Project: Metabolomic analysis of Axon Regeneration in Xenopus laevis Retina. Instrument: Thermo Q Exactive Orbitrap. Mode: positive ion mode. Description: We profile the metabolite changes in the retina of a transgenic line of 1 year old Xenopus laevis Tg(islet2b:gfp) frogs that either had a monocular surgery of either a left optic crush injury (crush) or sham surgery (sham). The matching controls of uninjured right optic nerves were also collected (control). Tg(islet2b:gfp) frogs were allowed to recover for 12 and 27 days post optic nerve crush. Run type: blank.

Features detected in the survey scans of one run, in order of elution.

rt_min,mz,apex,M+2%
0.45,94.021,6.2e5,-
0.45,295.044,5.3e5,-
0.45,338.341,3.9e5,-
0.45,216.129,3.9e5,-
0.45,173.067,3.2e5,-
0.45,158.096,3.2e5,-
0.47,94.055,5.2e5,-
0.47,287.221,4.1e5,-
0.47,144.138,2.8e5,-
0.49,326.378,3.6e5,-
0.51,318.292,8.1e5,-
0.51,228.268,7.2e5,-
0.51,354.952,5.7e5,-
0.51,233.201,4.8e5,-
0.51,222.965,4.4e5,-
0.51,255.041,4.3e5,-
0.53,294.047,3.4e5,-
0.53,106.551,3.0e5,-
0.53,166.144,2.8e5,-
0.53,258.279,2.6e5,-
0.53,168.980,2.3e5,-
0.55,320.289,4.5e5,-
0.55,180.527,2.8e5,-
0.55,211.602,2.5e5,-
0.55,291.923,2.3e5,-
0.57,172.613,3.7e5,-
0.57,75.064,2.6e5,-
0.62,234.082,3.6e5,-
0.62,270.315,3.1e5,-
0.62,292.219,3.0e5,-
0.62,141.006,2.7e5,-
0.62,110.058,2.5e5,-
0.62,103.543,2.4e5,-
0.64,103.552,6.9e5,-
0.64,460.276,6.3e5,-
0.64,143.118,2.6e5,-
0.64,116.016,2.5e5,-
0.66,109.552,6.6e5,-
0.66,203.971,4.5e5,-
0.66,114.017,4.3e5,-
0.66,107.049,3.6e5,-
0.66,112.520,3.3e5,-
0.66,121.065,2.8e5,-
0.70,580.164,3.6e5,-
0.70,164.967,2.7e5,-
0.70,201.110,2.6e5,-
0.72,104.071,3.5e5,-
0.72,405.209,2.2e5,-
0.72,120.567,2.2e5,-
0.74,342.269,3.1e5,-
0.74,143.540,2.9e5,-
0.74,124.041,2.5e5,-
0.74,248.045,2.3e5,-
0.76,112.520,2.4e5,-
0.78,271.274,4.8e5,-
0.78,80.948,4.1e5,-
0.78,313.321,3.3e5,-
0.78,158.117,2.5e5,-
0.81,389.250,2.1e5,-
0.85,94.044,9.9e5,-
0.85,300.326,9.6e5,-
0.87,279.043,4.9e5,-
0.87,109.532,4.4e5,-
0.87,296.021,2.9e5,-
0.87,77.501,2.8e5,-
0.87,278.081,2.4e5,-
0.87,116.016,2.2e5,-
0.89,130.032,4.4e5,-
0.89,173.519,3.5e5,-
0.89,164.563,3.3e5,-
0.89,144.138,2.2e5,-
0.89,128.573,2.2e5,-
0.91,114.017,5.6e5,-
0.91,134.552,5.4e5,-
0.91,109.533,5.0e5,-
0.93,295.968,9.5e5,-
0.93,128.072,8.6e5,-
0.93,320.879,8.2e5,-
0.93,265.015,7.4e5,-
0.93,232.993,6.2e5,-
0.93,143.060,5.3e5,-
0.93,301.952,5.3e5,-
0.93,224.628,4.8e5,-
0.93,83.536,4.3e5,-
0.93,205.620,4.1e5,-
0.93,315.968,3.6e5,-
0.93,298.832,3.6e5,-
0.93,391.284,3.0e5,-
0.93,124.041,3.0e5,-
0.93,174.957,3.0e5,-
0.93,184.003,2.9e5,-
0.93,120.566,2.4e5,-
0.95,131.552,1.0e6,-
0.95,316.892,9.9e5,-
0.95,184.030,9.6e5,-
0.95,241.049,7.8e5,-
0.95,289.926,7.8e5,-
0.95,90.526,5.5e5,-
0.95,329.316,5.3e5,-
0.95,167.154,5.3e5,-
0.95,322.876,4.7e5,-
0.95,269.002,4.3e5,-
0.95,332.905,3.7e5,-
0.95,115.016,3.6e5,-
0.95,131.035,2.9e5,-
0.95,158.096,2.4e5,-
0.97,183.162,9.8e5,-
0.97,140.961,8.2e5,-
0.97,340.937,7.8e5,-
0.97,308.861,7.8e5,-
0.97,130.933,6.6e5,-
0.97,277.908,6.6e5,-
0.97,326.921,5.0e5,-
0.97,104.031,3.8e5,-
0.97,116.056,3.8e5,-
0.97,318.889,2.9e5,-
0.97,103.543,2.8e5,-
0.97,203.025,2.5e5,-
0.97,195.999,2.3e5,-
1.00,285.939,7.4e5,-
1.00,139.123,5.1e5,-
1.00,299.305,4.0e5,-
1.00,296.835,3.4e5,-
1.00,306.908,3.4e5,-
1.00,227.034,3.2e5,-
1.00,159.017,2.9e5,-
1.00,110.059,2.7e5,-
1.00,304.248,2.7e5,-
1.02,291.923,5.2e5,-
1.02,90.055,4.0e5,-
1.02,248.045,3.8e5,-
1.02,198.612,3.6e5,-
1.02,75.064,3.4e5,-
1.02,254.987,3.3e5,-
1.02,94.548,3.1e5,-
1.02,137.998,2.9e5,-
1.02,270.999,2.8e5,-
1.02,71.061,2.3e5,-
1.04,135.062,5.4e5,-
1.04,220.563,3.4e5,-
1.04,107.049,2.7e5,-
1.08,109.534,3.9e5,-
1.08,118.086,2.9e5,-
1.10,133.033,5.9e5,-
1.10,279.065,4.5e5,-
1.10,256.175,1.9e5,-
1.12,213.077,5.5e5,-
1.12,134.530,2.0e5,-
1.14,144.985,2.5e5,-
1.14,104.107,1.7e5,-
1.16,380.213,4.9e5,-
1.16,233.201,2.7e5,-
1.19,403.193,2.9e5,-
1.19,279.101,2.7e5,-
1.19,405.053,2.4e5,-
1.21,116.016,2.7e5,-
1.21,293.108,2.3e5,-
1.25,857.247,3.0e5,-
1.25,389.251,2.8e5,-
1.25,278.081,2.7e5,-
1.25,355.124,2.7e5,-
1.25,595.381,2.4e5,-
1.27,205.620,2.2e5,-
1.27,199.180,1.9e5,-
1.27,136.112,1.8e5,-
1.29,354.148,9.4e5,-
1.29,141.139,8.4e5,-
1.29,379.201,8.2e5,-
1.29,551.253,6.2e5,-
1.29,123.972,4.9e5,-
1.29,385.292,4.5e5,-
1.29,278.117,3.7e5,-
1.29,507.329,3.6e5,-
1.29,121.016,3.4e5,-
1.29,87.092,2.5e5,-
1.29,619.352,2.2e5,-
1.29,213.110,2.1e5,-
1.29,167.055,1.9e5,-
1.31,98.072,3.8e5,-
1.31,86.061,1.4e5,-
1.35,109.520,9.0e5,-
1.35,103.076,1.8e5,-
1.38,216.981,2.3e5,-
1.38,116.016,2.1e5,-
1.40,368.425,2.7e5,-
1.40,296.021,2.5e5,-
1.40,174.957,2.4e5,-
1.40,85.068,2.2e5,-
1.42,74.096,4.5e5,-
1.42,179.951,2.3e5,-
1.42,365.157,1.9e5,-
1.44,101.108,2.9e5,-
1.44,380.337,2.7e5,-
1.44,340.937,2.4e5,-
1.44,244.997,2.3e5,-
1.44,217.980,2.1e5,-
1.44,141.113,2.1e5,-
1.44,293.109,2.1e5,-
1.44,203.025,1.9e5,-
1.46,213.077,5.4e5,-
1.46,389.177,2.8e5,-
1.46,279.101,2.4e5,-
1.50,109.510,2.7e5,-
1.50,94.021,2.2e5,-
1.52,391.284,2.1e5,-
1.54,329.193,4.0e5,-
1.54,190.020,3.4e5,-
1.54,213.110,2.7e5,-
1.54,231.120,2.4e5,-
1.54,388.090,2.4e5,-
1.54,328.253,2.2e5,-
1.54,595.381,1.7e5,-
1.57,342.269,4.1e5,-
1.57,551.355,2.8e5,-
1.57,479.095,2.3e5,-
1.57,280.087,2.1e5,-
1.57,116.056,2.0e5,-
1.57,305.303,2.0e5,-
1.57,83.536,2.0e5,-
1.57,368.177,1.6e5,-
1.59,83.067,2.3e5,-
1.59,88.059,2.1e5,-
1.59,118.050,1.7e5,-
1.61,463.302,1.8e5,-
1.63,101.116,7.1e5,-
1.63,83.052,3.3e5,-
1.63,114.111,2.3e5,-
1.65,116.016,2.9e5,-
1.65,116.017,2.2e5,-
1.65,205.620,2.1e5,-
1.65,576.410,1.9e5,-
1.65,89.116,1.9e5,-
1.65,70.066,1.7e5,-
1.65,201.044,1.5e5,-
1.67,133.033,5.3e5,-
1.67,105.045,4.6e5,-
1.67,355.124,3.0e5,-
1.67,227.034,1.8e5,-
1.67,281.029,1.8e5,-
1.69,656.284,2.9e5,-
1.69,120.056,2.0e5,-
1.69,72.045,1.5e5,-
1.71,143.118,2.7e5,-
1.71,86.061,1.8e5,-
1.73,131.038,2.9e5,-
1.73,117.066,2.4e5,-
1.73,166.144,2.3e5,-
1.73,270.999,2.0e5,-
1.76,98.516,2.1e5,-
1.78,124.074,1.6e5,-
1.78,210.170,1.6e5,-
1.80,134.552,3.1e5,-
1.80,185.059,2.0e5,-
1.82,241.025,2.1e5,-
1.82,91.505,1.7e5,-
1.84,114.019,2.3e5,-
1.84,203.025,2.0e5,-
1.84,87.092,2.0e5,-
1.84,298.832,1.7e5,-
1.84,310.903,1.6e5,-
1.88,85.068,2.9e5,-
1.93,228.196,3.5e5,-
1.93,129.102,2.3e5,-
1.93,70.066,1.8e5,-
1.95,155.118,4.6e5,-
1.95,103.059,2.3e5,-
1.95,339.858,2.2e5,-
1.95,130.037,2.1e5,-
1.95,337.861,2.1e5,-
1.95,132.065,1.9e5,-
1.95,146.081,1.9e5,-
1.95,200.172,1.4e5,-
1.97,264.092,9.4e5,-
1.97,271.151,7.3e5,-
1.97,173.078,7.2e5,-
1.97,551.253,6.3e5,-
1.97,121.016,5.8e5,-
1.97,366.285,5.2e5,-
1.97,630.268,4.7e5,-
1.97,164.967,4.5e5,-
1.97,213.110,4.2e5,-
1.97,190.020,4.1e5,-
1.97,457.277,3.6e5,-
1.97,602.237,3.6e5,-
1.97,634.452,3.5e5,-
1.97,144.985,3.2e5,-
1.97,328.253,3.1e5,-
1.97,141.102,3.0e5,-
1.97,559.185,2.7e5,-
1.97,218.054,2.5e5,-
1.97,158.096,2.4e5,-
1.97,217.980,2.3e5,-
1.97,114.111,2.0e5,-
1.97,137.948,2.0e5,-
1.97,184.062,1.7e5,-
1.99,115.016,4.3e5,-
1.99,90.526,3.2e5,-
1.99,91.543,2.8e5,-
2.01,142.123,2.8e5,-
2.03,194.010,5.9e5,-
2.07,277.908,7.0e5,-
2.07,94.044,6.2e5,-
2.07,114.017,5.4e5,-
2.07,103.095,3.4e5,-
2.07,296.835,2.5e5,-
2.07,227.034,2.4e5,-
2.07,281.028,1.9e5,-
2.07,203.025,1.8e5,-
2.07,120.056,1.7e5,-
2.07,185.059,1.6e5,-
2.09,110.522,6.2e5,-
2.09,133.033,4.7e5,-
2.09,83.081,3.8e5,-
2.09,135.062,2.0e5,-
2.09,82.027,1.9e5,-
2.09,109.530,1.8e5,-
2.09,219.057,1.8e5,-
2.09,94.021,1.6e5,-
2.14,183.034,3.4e5,-
2.14,365.157,2.6e5,-
2.14,279.100,2.4e5,-
2.14,310.903,2.0e5,-
2.14,266.016,1.9e5,-
2.14,216.072,1.7e5,-
2.16,507.329,3.5e5,-
2.16,551.355,3.2e5,-
2.16,278.117,3.1e5,-
2.16,300.326,2.6e5,-
2.16,256.175,2.1e5,-
2.20,99.056,1.8e5,-
2.22,110.522,7.5e5,-
2.22,147.587,3.2e5,-
2.22,172.956,2.7e5,-
2.22,224.012,2.2e5,-
2.24,103.552,3.5e5,-
2.24,215.980,2.5e5,-
2.24,130.037,2.3e5,-
2.24,103.075,2.3e5,-
2.24,318.890,1.8e5,-
2.24,184.003,1.7e5,-
2.24,248.045,1.6e5,-
2.26,118.050,2.1e5,-
2.28,201.975,3.4e5,-
2.28,123.046,2.9e5,-
2.28,95.543,2.1e5,-
2.28,141.113,1.8e5,-
2.28,227.034,1.8e5,-
2.31,83.041,4.9e5,-
2.31,116.016,3.2e5,-
2.31,130.074,2.5e5,-
2.31,84.067,2.3e5,-
2.31,83.047,1.9e5,-
2.31,292.220,1.8e5,-
2.33,293.108,1.9e5,-
2.33,239.149,1.7e5,-
2.35,133.033,4.7e5,-
2.35,241.025,2.1e5,-
2.35,187.094,1.9e5,-
2.35,388.090,1.9e5,-
2.37,371.240,8.4e5,-
2.37,183.936,4.9e5,-
2.37,231.915,4.4e5,-
2.37,185.933,3.3e5,-
2.37,200.962,3.2e5,-
2.37,335.130,2.2e5,-
2.37,218.054,1.9e5,-
2.37,343.224,1.6e5,-
2.39,229.141,1.0e6,-
2.39,90.977,9.8e5,-
2.39,123.941,8.8e5,-
2.39,132.003,8.7e5,-
2.39,349.183,8.6e5,-
2.39,226.959,8.4e5,-
2.39,80.948,7.8e5,-
2.39,271.151,6.7e5,-
2.39,259.151,6.6e5,-
2.39,371.092,5.3e5,-
2.39,96.922,5.3e5,-
2.39,69.045,5.1e5,-
2.39,245.136,5.0e5,-
2.39,196.006,4.3e5,-
2.39,198.965,4.0e5,-
2.39,329.193,3.9e5,-
2.39,315.177,3.3e5,-
2.39,82.945,3.3e5,-
2.39,347.183,3.2e5,-
2.39,104.107,2.8e5,-
2.39,333.334,2.5e5,-
2.39,208.994,2.5e5,-
2.39,479.095,2.4e5,-
2.39,437.235,2.4e5,-
2.39,137.948,2.2e5,-
2.39,165.925,2.1e5,-
2.39,147.977,1.8e5,-
2.39,321.131,1.6e5,-
2.41,229.918,8.4e5,-
2.41,201.110,3.4e5,-
2.41,82.027,1.8e5,-
2.43,308.905,4.8e5,-
2.43,83.053,3.1e5,-
